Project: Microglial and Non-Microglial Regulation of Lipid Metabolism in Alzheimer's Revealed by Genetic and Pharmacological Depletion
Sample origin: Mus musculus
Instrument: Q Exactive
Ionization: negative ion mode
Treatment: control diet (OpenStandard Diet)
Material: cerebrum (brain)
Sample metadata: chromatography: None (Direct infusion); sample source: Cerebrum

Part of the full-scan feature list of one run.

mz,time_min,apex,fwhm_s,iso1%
600.944,1.35,6.0e4,8,-
849.844,1.35,5.4e4,11,-
943.425,1.35,5.3e4,18,-
586.862,1.35,5.3e4,16,-
770.934,1.35,5.0e4,24,45
804.935,1.35,5.0e4,14,-
768.954,1.35,4.9e4,12,-
870.924,1.35,4.6e4,19,44
625.448,1.35,3.9e4,13,-
745.903,1.35,3.8e4,14,-
928.889,1.35,3.8e4,7,-
749.851,1.35,3.7e4,11,-
806.931,1.35,3.3e4,19,58
880.942,1.35,3.2e4,20,-
936.918,1.35,3.1e4,5,-
738.943,1.35,2.9e4,18,-
949.837,1.35,2.9e4,6,-
996.972,1.35,2.6e4,14,-
844.945,1.35,2.4e4,13,-
862.393,1.35,2.3e4,9,-
696.992,1.35,1.9e4,4,-
862.977,1.35,1.7e4,4,-
875.926,1.36,3.0e5,18,21
720.937,1.36,1.5e5,20,20
891.921,1.36,1.3e5,16,-
660.446,1.36,1.3e5,17,-
968.941,1.36,7.0e4,10,-
894.887,1.36,4.3e4,7,-
904.926,1.36,3.5e4,13,-
670.956,1.36,3.4e4,23,-
950.920,1.36,3.3e4,7,-
977.881,1.36,3.0e4,9,-
677.908,1.36,2.8e4,16,-
652.949,1.36,2.7e4,23,-
586.958,1.36,2.6e4,22,-
683.935,1.36,2.6e4,16,-
936.839,1.36,2.5e4,15,-
924.765,1.36,2.3e4,6,-
701.943,1.36,2.2e4,7,-
901.426,1.36,2.0e4,5,-
606.887,1.36,1.8e4,17,-
605.291,1.36,1.8e4,10,-
868.430,1.36,1.7e4,7,-
975.919,1.37,1.7e5,19,29
676.440,1.37,1.2e5,18,43
791.935,1.37,1.0e5,7,-
926.424,1.37,9.1e4,20,102
717.938,1.37,8.4e4,18,-
620.863,1.37,6.2e4,16,-
911.888,1.37,4.5e4,20,-
993.421,1.37,4.2e4,15,-
940.923,1.37,4.2e4,16,-
834.948,1.37,3.9e4,14,-
853.948,1.37,3.5e4,9,-
906.924,1.37,2.8e4,20,-
553.967,1.37,2.4e4,22,-
725.436,1.37,2.3e4,14,-
986.835,1.38,1.7e6,21,18
825.929,1.38,3.3e5,18,-
992.920,1.38,1.5e5,14,16
941.917,1.38,1.4e5,17,-
843.431,1.38,9.7e4,17,-
824.933,1.38,9.0e4,16,-
658.938,1.38,8.2e4,8,-
760.439,1.38,8.0e4,17,57
728.903,1.38,8.0e4,9,-
767.935,1.38,7.4e4,16,-
893.427,1.38,6.6e4,17,-
788.941,1.38,6.0e4,18,-
778.899,1.38,5.4e4,20,-
944.884,1.38,4.6e4,19,-
743.940,1.38,4.6e4,6,39
610.954,1.38,4.5e4,19,-
740.425,1.38,4.4e4,6,-
757.934,1.38,3.5e4,19,-
694.954,1.38,2.8e4,13,-
843.933,1.38,2.7e4,12,-
718.957,1.38,2.6e4,29,-
858.430,1.38,2.3e4,4,-
810.898,1.38,2.3e4,3,-
817.577,1.38,2.2e4,13,-
836.924,1.38,2.1e4,4,-
938.830,1.38,2.0e4,15,-
572.959,1.38,2.0e4,9,-
704.959,1.38,1.9e4,5,-
810.540,1.38,1.8e4,4,-
569.242,1.38,1.7e4,6,-
953.836,1.39,1.4e5,19,-
924.922,1.39,8.8e4,7,-
809.429,1.39,7.7e4,18,-
750.933,1.39,7.7e4,16,-
592.456,1.39,7.5e4,12,30
921.847,1.39,6.6e4,21,-
740.940,1.39,6.4e4,6,-
595.913,1.39,5.8e4,17,-
643.947,1.39,4.8e4,9,-
608.451,1.39,4.4e4,13,-
842.427,1.39,4.2e4,19,-
668.444,1.39,3.9e4,11,-
711.901,1.39,3.9e4,12,-
